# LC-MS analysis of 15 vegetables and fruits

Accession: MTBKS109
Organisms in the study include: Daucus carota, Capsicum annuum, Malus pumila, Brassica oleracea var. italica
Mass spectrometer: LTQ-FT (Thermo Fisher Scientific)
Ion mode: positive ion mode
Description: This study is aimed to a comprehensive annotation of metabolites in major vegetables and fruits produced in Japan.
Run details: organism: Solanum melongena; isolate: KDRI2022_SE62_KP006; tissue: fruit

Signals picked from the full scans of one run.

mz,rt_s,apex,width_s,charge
271.188,6227,1.3e4,122,-
793.566,6227,1.1e4,14,-
616.456,6230,3.9e4,28,-
747.083,6230,2.2e4,42,-
356.316,6233,2.6e4,47,-
484.401,6233,1.5e4,60,-
634.524,6233,1.2e4,30,1
611.429,6237,4.9e4,23,1
648.483,6237,2.1e4,96,-
387.358,6237,1.3e4,40,-
571.436,6242,1.3e5,26,1
621.495,6242,7.0e4,23,-
607.479,6242,6.0e4,19,1
599.410,6242,4.2e4,35,-
628.401,6242,1.9e4,16,-
498.290,6242,1.4e4,57,-
967.405,6246,1.2e4,26,-
609.272,6249,9.2e4,18,1
634.459,6249,2.4e4,28,1
630.449,6258,1.6e4,13,-
649.850,6258,1.3e4,21,-
645.596,6258,1.1e4,81,-
672.527,6260,1.8e4,16,-
628.504,6267,1.9e4,14,-
424.254,6267,1.3e4,108,-
256.264,6269,6.2e4,20,1
508.306,6269,1.1e4,29,-
297.290,6272,4.2e4,17,-
568.547,6272,3.9e4,19,1
964.823,6272,2.1e4,33,-
651.506,6272,2.0e4,60,-
962.245,6272,1.7e4,47,-
599.414,6272,1.5e4,16,-
606.473,6277,1.4e5,31,-
625.388,6277,5.1e4,28,1
627.401,6277,4.1e4,22,-
609.413,6277,4.0e4,28,1
584.477,6277,2.1e4,12,-
412.254,6277,1.2e4,127,-
967.421,6277,1.2e4,49,-
634.515,6280,2.1e4,26,-
629.452,6280,1.9e4,12,-
480.331,6280,1.3e4,21,-
371.101,6282,2.8e4,28,-
249.206,6282,1.7e4,122,-
655.575,6282,1.2e4,21,-
871.181,6284,1.2e5,28,1
878.284,6284,9.9e4,28,1
815.217,6284,8.9e4,28,1
445.121,6284,2.7e4,24,1
903.282,6284,2.6e4,23,1
999.299,6284,1.2e4,21,-
494.295,6284,1.1e4,18,-
747.086,6287,2.2e4,28,-
654.501,6287,2.0e4,12,-
540.448,6287,1.9e4,15,-
618.474,6289,1.3e5,28,1
614.737,6289,2.7e4,49,-
632.491,6289,2.5e4,21,-
623.288,6289,2.0e4,9,1
959.676,6289,1.1e4,26,-
587.432,6292,5.1e4,31,1
484.276,6292,1.3e4,153,-
282.279,6295,1.3e5,14,-
565.567,6295,1.5e4,48,1
324.206,6307,1.4e4,12,-
675.749,6336,1.5e4,10,-
673.221,6336,1.4e4,10,-
